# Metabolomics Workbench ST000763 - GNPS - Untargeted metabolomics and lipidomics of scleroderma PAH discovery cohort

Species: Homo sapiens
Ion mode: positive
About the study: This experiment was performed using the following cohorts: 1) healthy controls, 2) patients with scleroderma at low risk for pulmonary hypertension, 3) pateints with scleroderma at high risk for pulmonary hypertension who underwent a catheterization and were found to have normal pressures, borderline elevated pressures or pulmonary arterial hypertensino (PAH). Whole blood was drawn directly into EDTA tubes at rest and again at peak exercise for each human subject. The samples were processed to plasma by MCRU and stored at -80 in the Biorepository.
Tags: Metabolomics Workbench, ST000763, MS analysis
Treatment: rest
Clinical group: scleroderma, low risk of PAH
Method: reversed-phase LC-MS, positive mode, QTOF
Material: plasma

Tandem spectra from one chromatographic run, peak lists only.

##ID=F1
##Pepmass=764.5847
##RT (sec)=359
mass/charge	Rel. Int.
184.0734	230
337.2741	78
623.5036	1000
706.5369	115
$$$$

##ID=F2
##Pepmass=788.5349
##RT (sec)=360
mass/charge	Rel. Int.
184.0741	511
502.3330	41
504.3393	47
508.3413	49
599.5043	64
603.5319	1000
605.4999	192
647.5047	635
729.4707	64
729.5035	116
729.5972	82
730.5932	802
786.0563	88
$$$$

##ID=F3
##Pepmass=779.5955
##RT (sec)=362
mass/charge	Rel. Int.
184.0735	1000
185.0755	93
596.4728	78
720.4660	92
729.5862	41
730.5959	74
732.5526	401
733.5562	684
734.5591	503
735.5646	253
751.5682	63
752.5712	94
754.5378	79
$$$$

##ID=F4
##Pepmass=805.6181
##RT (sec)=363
mass/charge	Rel. Int.
184.0734	228
621.4813	11
622.4879	54
645.4898	11
732.5558	25
745.4764	10
746.4797	57
782.5682	49
787.6094	11
805.6154	1000
$$$$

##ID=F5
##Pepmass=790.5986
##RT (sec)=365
mass/charge	Rel. Int.
184.0734	386
605.5419	42
649.5187	93
732.5516	1000
$$$$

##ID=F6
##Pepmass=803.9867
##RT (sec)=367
mass/charge	Rel. Int.
184.0721	833
185.0774	84
621.4839	137
745.4763	168
782.5660	880
783.5728	1000
784.5753	378
$$$$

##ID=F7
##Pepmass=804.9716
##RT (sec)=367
mass/charge	Rel. Int.
146.9834	51
184.0727	154
599.5023	79
621.4844	1000
622.4823	79
717.5915	86
745.4755	752
746.4746	80
782.5679	97
783.5719	144
784.5783	117
785.5777	44
$$$$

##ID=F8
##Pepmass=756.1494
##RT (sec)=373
mass/charge	Rel. Int.
125.0040	44
184.0736	1000
185.0796	105
$$$$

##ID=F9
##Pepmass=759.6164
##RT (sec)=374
mass/charge	Rel. Int.
86.0982	47
125.0004	109
184.0729	1000
184.9621	57
185.0752	380
757.1490	164
$$$$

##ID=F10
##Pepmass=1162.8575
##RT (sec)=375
mass/charge	Rel. Int.
184.0732	108
758.5680	1000
759.5710	510
784.5789	53
808.5824	488
809.5848	288
$$$$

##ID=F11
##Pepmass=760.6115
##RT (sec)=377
mass/charge	Rel. Int.
125.0003	54
184.0727	1000
185.0760	510
186.0775	247
758.1449	67
$$$$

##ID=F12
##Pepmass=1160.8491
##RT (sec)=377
mass/charge	Rel. Int.
184.0733	147
597.4849	72
721.4754	99
745.4861	60
758.5607	674
759.5782	265
760.5654	177
780.5477	728
781.5541	261
782.5410	62
782.5732	133
783.5684	139
784.5794	154
784.6066	69
784.6409	62
785.5881	80
804.5471	325
805.5630	234
806.5793	91
809.5889	99
830.5576	74
1160.8336	1000
$$$$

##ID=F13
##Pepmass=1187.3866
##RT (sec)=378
mass/charge	Rel. Int.
184.0731	158
758.5684	462
759.5751	174
780.5462	104
780.5762	47
781.5583	148
782.5652	210
783.5685	44
784.5826	470
785.5847	163
786.5974	54
805.5516	47
806.5632	509
807.5611	159
807.5936	47
808.5825	1000
809.5853	199
810.5871	48
830.5628	186
831.5707	164
832.5600	52
$$$$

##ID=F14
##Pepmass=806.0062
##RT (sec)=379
mass/charge	Rel. Int.
184.0739	1000
185.0784	59
622.4844	51
623.4965	188
747.4970	177
759.5684	51
784.5834	766
785.5878	917
786.5899	357
804.0073	44
$$$$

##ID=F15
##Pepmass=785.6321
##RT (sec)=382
mass/charge	Rel. Int.
125.0008	94
184.0738	1000
185.0761	401
783.0831	152
$$$$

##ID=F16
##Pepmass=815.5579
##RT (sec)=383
mass/charge	Rel. Int.
184.0749	51
214.0845	11
502.3115	13
502.3374	15
504.3516	60
526.3362	45
528.3581	20
575.5067	105
601.5280	10
628.5381	11
629.5625	21
630.5550	119
674.4274	27
674.5355	17
716.5189	106
755.4736	14
756.5159	16
785.5873	90
787.4374	11
808.5859	27
811.4662	16
815.5600	1000
$$$$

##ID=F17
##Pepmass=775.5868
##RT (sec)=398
mass/charge	Rel. Int.
184.0729	165
185.0757	52
385.2734	839
386.2772	1000
390.2774	494
391.2793	412
508.2825	62
509.2787	71
634.5258	494
757.5151	58
760.5836	112
768.5961	61
$$$$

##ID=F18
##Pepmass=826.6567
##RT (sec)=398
mass/charge	Rel. Int.
184.0732	316
766.5888	139
768.5875	1000
$$$$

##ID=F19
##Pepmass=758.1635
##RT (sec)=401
mass/charge	Rel. Int.
184.0731	1000
185.0761	42
$$$$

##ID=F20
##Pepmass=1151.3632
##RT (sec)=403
mass/charge	Rel. Int.
184.0716	104
723.4826	91
760.5799	930
761.5882	91
770.6053	50
782.5662	1000
783.5620	63
786.5954	41
1151.3573	650
$$$$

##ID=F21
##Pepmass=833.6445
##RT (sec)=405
mass/charge	Rel. Int.
184.0730	85
628.5389	67
649.5161	126
650.5186	873
773.5065	93
774.5129	1000
810.6012	50
$$$$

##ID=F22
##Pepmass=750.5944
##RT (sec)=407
mass/charge	Rel. Int.
184.0742	59
203.1795	42
269.2259	43
292.3004	41
361.2736	1000
364.2627	51
387.2905	99
390.2766	697
484.2819	88
609.5221	440
732.5363	65
$$$$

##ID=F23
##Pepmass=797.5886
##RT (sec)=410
mass/charge	Rel. Int.
184.0727	485
185.0757	51
608.5698	167
625.5134	97
749.5074	126
786.5975	1000
787.6014	86
$$$$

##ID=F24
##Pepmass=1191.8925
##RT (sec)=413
mass/charge	Rel. Int.
184.0738	138
786.5992	1000
787.6007	666
788.6039	197
789.6082	43
808.5809	366
809.5834	459
810.5951	582
811.5976	243
1191.8809	648
$$$$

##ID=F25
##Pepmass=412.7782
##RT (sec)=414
mass/charge	Rel. Int.
163.0134	44
319.1955	1000
321.2124	79
323.2245	138
412.7780	374
$$$$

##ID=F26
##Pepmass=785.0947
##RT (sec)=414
mass/charge	Rel. Int.
184.0732	1000
185.0769	76
761.5939	52
782.5629	76
$$$$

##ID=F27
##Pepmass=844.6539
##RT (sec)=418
mass/charge	Rel. Int.
184.0736	119
786.6003	1000
844.6484	288
$$$$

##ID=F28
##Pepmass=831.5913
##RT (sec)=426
mass/charge	Rel. Int.
184.0730	92
185.0749	25
279.0869	12
280.0903	19
506.3633	20
528.3491	13
603.5473	19
626.5145	13
629.5341	17
647.4882	13
648.5295	17
744.5712	26
771.5098	16
772.4839	12
772.5478	17
772.6093	39
773.5603	18
773.6248	228
786.5967	20
812.6183	105
828.5824	11
831.5879	1000
$$$$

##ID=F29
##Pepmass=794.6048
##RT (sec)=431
mass/charge	Rel. Int.
184.0732	172
653.5483	291
794.5976	1000
$$$$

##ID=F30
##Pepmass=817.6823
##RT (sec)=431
mass/charge	Rel. Int.
184.0734	297
465.3459	55
758.5211	33
759.5663	36
759.6326	382
761.5840	47
799.6685	32
817.6749	1000
$$$$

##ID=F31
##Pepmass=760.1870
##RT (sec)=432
mass/charge	Rel. Int.
184.0734	1000
185.0764	73
$$$$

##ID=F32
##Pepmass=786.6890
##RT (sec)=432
mass/charge	Rel. Int.
125.0006	58
184.0732	1000
185.0763	305
768.6438	105
784.1329	50
$$$$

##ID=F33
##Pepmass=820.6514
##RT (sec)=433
mass/charge	Rel. Int.
184.0734	632
579.5328	70
580.5350	285
721.5557	208
762.5969	1000
807.6379	47
$$$$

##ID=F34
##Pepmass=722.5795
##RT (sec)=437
mass/charge	Rel. Int.
579.5347	108
580.5353	145
581.5399	1000
$$$$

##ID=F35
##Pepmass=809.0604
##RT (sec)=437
mass/charge	Rel. Int.
184.0731	1000
505.3341	60
624.5510	50
624.5714	206
625.5134	126
625.5749	809
627.5253	50
748.5549	92
749.5087	110
749.5357	55
749.5603	404
749.5857	300
751.5164	92
788.6054	147
789.6090	56
790.6108	75
806.5526	76
$$$$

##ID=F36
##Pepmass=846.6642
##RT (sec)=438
mass/charge	Rel. Int.
184.0737	133
788.6150	1000
$$$$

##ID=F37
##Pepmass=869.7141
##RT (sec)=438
mass/charge	Rel. Int.
184.0740	155
811.5939	70
811.6664	1000
869.7045	162
$$$$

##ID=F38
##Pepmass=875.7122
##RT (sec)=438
mass/charge	Rel. Int.
184.0727	107
788.6126	1000
$$$$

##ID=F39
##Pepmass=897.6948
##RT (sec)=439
mass/charge	Rel. Int.
184.0735	104
810.5932	88
838.6223	67
839.6307	1000
$$$$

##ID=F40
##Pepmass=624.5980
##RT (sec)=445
mass/charge	Rel. Int.
59.0621	98
133.0935	15
268.3016	18
326.2887	42
327.2476	32
327.2613	60
381.2888	6
381.3081	19
435.3532	92
463.3646	43
463.3888	36
525.5253	8
525.5502	23
532.5877	31
547.4593	34
548.5089	16
548.5287	16
589.5316	83
606.5748	151
606.6032	97
607.3831	41
624.6061	1000
$$$$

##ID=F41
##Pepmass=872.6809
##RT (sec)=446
mass/charge	Rel. Int.
184.0725	149
814.6289	1000
$$$$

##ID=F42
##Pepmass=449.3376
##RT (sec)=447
mass/charge	Rel. Int.
59.0626	437
162.9463	182
250.2505	79
410.3086	125
419.3120	1000
449.3374	767
$$$$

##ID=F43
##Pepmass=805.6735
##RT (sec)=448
mass/charge	Rel. Int.
184.0728	148
185.0771	8
616.6024	7
622.4860	10
664.5739	13
737.5633	7
746.4922	7
746.5992	24
747.6053	34
773.6405	10
774.6436	12
788.6156	6
795.6338	7
796.6357	12
805.6660	1000
$$$$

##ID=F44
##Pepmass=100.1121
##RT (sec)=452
mass/charge	Rel. Int.
55.0582	1000
83.0880	781
100.1142	674
$$$$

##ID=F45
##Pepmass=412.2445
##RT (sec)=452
mass/charge	Rel. Int.
83.0846	134
100.1142	795
412.2459	1000
$$$$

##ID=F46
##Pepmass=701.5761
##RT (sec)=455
mass/charge	Rel. Int.
59.0631	155
184.0673	12
184.0807	53
603.5173	47
683.5543	17
683.5968	11
701.5762	1000
$$$$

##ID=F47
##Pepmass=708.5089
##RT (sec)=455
mass/charge	Rel. Int.
439.1949	29
495.2646	146
551.3268	196
607.3885	311
663.4529	624
667.2330	82
708.5101	1000
$$$$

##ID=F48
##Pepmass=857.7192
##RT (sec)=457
mass/charge	Rel. Int.
184.0730	169
799.6672	1000
857.7164	397
$$$$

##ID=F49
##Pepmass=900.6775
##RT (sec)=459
mass/charge	Rel. Int.
184.0726	109
602.3579	9
813.6822	198
842.6646	15
900.6805	1000
$$$$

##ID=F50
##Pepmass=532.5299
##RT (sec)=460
mass/charge	Rel. Int.
89.0600	57
133.0852	32
143.0163	236
151.0961	435
329.2115	312
333.2963	50
347.2317	72
515.3537	38
515.4135	791
532.5270	1000
$$$$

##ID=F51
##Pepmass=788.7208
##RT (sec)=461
mass/charge	Rel. Int.
125.0000	55
184.0725	1000
185.0757	406
770.6608	169
786.1496	75
$$$$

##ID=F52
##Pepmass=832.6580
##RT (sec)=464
mass/charge	Rel. Int.
184.0737	101
612.6147	12
630.6099	21
634.6132	16
649.5174	30
652.6226	71
670.6320	140
691.6014	68
773.5087	56
774.6367	285
803.1124	20
832.6644	1000
$$$$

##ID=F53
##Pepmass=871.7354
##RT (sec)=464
mass/charge	Rel. Int.
184.0733	153
813.6830	1000
871.7284	172
$$$$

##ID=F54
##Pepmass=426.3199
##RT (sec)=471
mass/charge	Rel. Int.
83.0853	8
86.0981	11
100.1128	96
118.9222	15
136.9306	9
162.9477	124
184.0723	16
222.0200	43
262.2519	79
264.2685	12
308.2165	17
381.1486	10
406.3360	14
409.3961	9
411.3094	10
417.3137	188
426.3185	1000
$$$$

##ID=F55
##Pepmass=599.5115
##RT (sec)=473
mass/charge	Rel. Int.
59.0644	250
433.3234	39
599.5169	1000
$$$$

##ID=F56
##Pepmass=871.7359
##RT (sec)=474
mass/charge	Rel. Int.
184.0737	154
813.6823	1000
871.7369	157
$$$$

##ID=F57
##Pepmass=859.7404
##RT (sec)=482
mass/charge	Rel. Int.
184.0739	166
801.6836	1000
$$$$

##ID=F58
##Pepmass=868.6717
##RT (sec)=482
mass/charge	Rel. Int.
184.0736	110
808.6804	8
810.5960	101
868.6754	1000
$$$$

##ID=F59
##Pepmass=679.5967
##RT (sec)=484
mass/charge	Rel. Int.
59.0633	199
379.2822	41
380.2890	53
381.2993	39
382.3049	46
580.5871	21
581.5355	14
602.5206	63
602.5800	14
603.5815	8
662.5396	27
679.5883	1000
$$$$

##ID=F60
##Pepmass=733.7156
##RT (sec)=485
mass/charge	Rel. Int.
88.1138	205
184.0734	92
262.2544	92
264.2703	41
313.2725	51
314.2787	54
341.3050	30
420.3258	35
421.3258	34
592.5679	30
598.5883	34
610.5872	56
616.6022	49
628.6004	611
634.6046	50
646.6087	260
733.7138	1000
$$$$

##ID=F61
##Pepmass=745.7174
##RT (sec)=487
mass/charge	Rel. Int.
262.2521	75
264.2684	104
610.5933	83
628.6016	1000
646.6101	390
745.7167	281
$$$$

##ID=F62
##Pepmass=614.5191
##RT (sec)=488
mass/charge	Rel. Int.
55.0582	10
83.0896	12
100.1132	237
252.9843	20
281.0111	25
295.0282	11
313.2756	29
341.2751	14
341.3002	36
549.3283	15
563.3429	12
563.3605	15
579.3719	18
579.5303	104
597.3784	13
614.5153	1000
$$$$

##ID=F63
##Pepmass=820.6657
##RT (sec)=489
mass/charge	Rel. Int.
184.0729	445
185.0734	48
186.0777	89
187.0784	45
309.1895	43
502.3272	65
637.6353	108
679.5881	64
761.5930	57
761.6138	45
761.6464	108
762.5975	1000
766.6083	46
779.6144	63
802.5529	47
802.6799	82
803.6761	70
815.6849	59
815.7006	88
816.7010	106
817.6965	71
$$$$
